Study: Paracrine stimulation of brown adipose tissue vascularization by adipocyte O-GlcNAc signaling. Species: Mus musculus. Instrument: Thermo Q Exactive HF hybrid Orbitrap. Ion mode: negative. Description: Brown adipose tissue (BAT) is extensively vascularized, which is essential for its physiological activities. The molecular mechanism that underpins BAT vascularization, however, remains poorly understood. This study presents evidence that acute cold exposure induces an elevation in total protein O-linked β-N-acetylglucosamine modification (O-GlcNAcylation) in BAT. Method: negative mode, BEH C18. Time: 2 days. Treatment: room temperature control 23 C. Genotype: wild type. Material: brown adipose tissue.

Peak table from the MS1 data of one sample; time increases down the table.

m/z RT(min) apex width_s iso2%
283.228 9.72 3.7e4 4 -
214.049 9.72 3.6e4 5 -
526.293 9.73 1.8e5 3 -
953.568 9.73 1.3e5 2 -
276.904 9.73 1.3e5 2 -
119.073 9.73 1.2e5 2 -
425.258 9.73 1.2e5 2 -
119.322 9.73 1.0e5 2 -
164.072 9.73 7.4e4 394 -
476.978 9.73 5.4e4 2 -
179.035 9.73 5.3e4 18 -
700.307 9.73 5.1e4 4 -
417.210 9.73 4.7e4 5 -
221.155 9.73 3.5e4 4 -
189.077 9.73 1.9e4 12 -
127.040 9.73 1.4e4 9 -
326.270 9.74 2.9e5 3 -
323.223 9.74 2.3e5 3 -
610.262 9.74 1.4e5 4 -
555.443 9.74 1.3e5 2 -
277.529 9.74 1.2e5 2 -
514.293 9.74 9.1e4 2 -
678.305 9.74 6.6e4 2 -
327.180 9.74 6.4e4 4 -
377.142 9.74 6.2e4 3 -
269.131 9.74 4.0e4 2 -
171.066 9.74 3.1e4 21 -
464.151 9.74 3.1e4 3 -
606.341 9.74 3.0e4 2 -
144.924 9.74 3.0e4 2 -
84.801 9.74 1.8e4 2 -
740.525 9.75 2.7e5 21 14
289.217 9.75 2.0e5 3 -
127.324 9.75 1.3e5 2 -
577.276 9.75 1.2e5 2 -
612.255 9.75 1.0e5 2 -
285.243 9.75 9.0e4 3 -
338.197 9.75 7.9e4 5 -
449.267 9.75 6.8e4 2 -
347.259 9.75 6.3e4 2 -
327.290 9.75 6.2e4 5 -
469.284 9.75 5.3e4 2 -
409.236 9.75 3.9e4 3 -
173.082 9.75 2.7e4 45 -
530.324 9.75 2.7e4 3 -
834.567 9.75 2.6e4 9 -
368.234 9.75 2.3e4 2 -
414.322 9.75 2.1e4 4 -
291.196 9.75 2.0e4 2 -
127.015 9.75 1.9e4 13 -
171.078 9.75 1.8e4 8 -
351.254 9.76 2.8e5 3 -
590.346 9.76 2.5e5 2 -
647.321 9.76 2.0e5 2 -
434.268 9.76 1.7e5 3 -
490.293 9.76 1.7e5 2 -
299.259 9.76 1.6e5 3 -
378.301 9.76 1.3e5 2 -
413.192 9.76 9.7e4 3 -
586.261 9.76 5.8e4 4 -
532.304 9.76 3.9e4 5 -
215.129 9.76 3.5e4 16 -
550.314 9.76 3.1e4 2 -
896.566 9.76 2.7e4 7 -
808.513 9.76 2.2e4 6 -
249.976 9.76 1.6e4 6 -
111.009 9.76 1.4e4 4 -
552.330 9.77 2.0e5 3 -
338.270 9.77 9.1e4 3 -
535.303 9.77 8.1e4 3 -
382.296 9.77 6.5e4 3 -
609.494 9.77 1.9e4 2 -
826.563 9.77 1.5e4 6 -
502.294 9.78 3.0e5 3 -
608.318 9.78 2.4e5 3 -
323.259 9.78 2.1e5 3 -
572.299 9.78 1.4e5 3 -
676.308 9.78 7.7e4 3 -
506.288 9.78 7.0e4 3 -
562.261 9.78 5.5e4 3 -
530.301 9.78 4.2e4 3 -
362.195 9.78 3.0e4 3 -
664.347 9.78 2.1e4 2 -
464.278 9.80 2.8e5 3 -
614.348 9.80 2.8e5 3 -
498.322 9.80 1.1e5 3 -
681.299 9.80 6.8e4 3 -
423.252 9.80 4.3e4 3 -
507.352 9.80 3.4e4 3 -
157.012 9.80 2.8e4 3 -
354.219 9.80 2.8e4 6 -
682.336 9.80 2.6e4 3 -
622.338 9.80 2.2e4 3 -
698.289 9.80 2.1e4 3 -
480.273 9.81 9.3e4 3 -
614.333 9.82 1.8e5 3 -
416.281 9.82 1.6e5 3 -
520.265 9.82 6.5e4 4 -
594.281 9.82 5.5e4 3 -
655.423 9.82 5.3e4 3 -
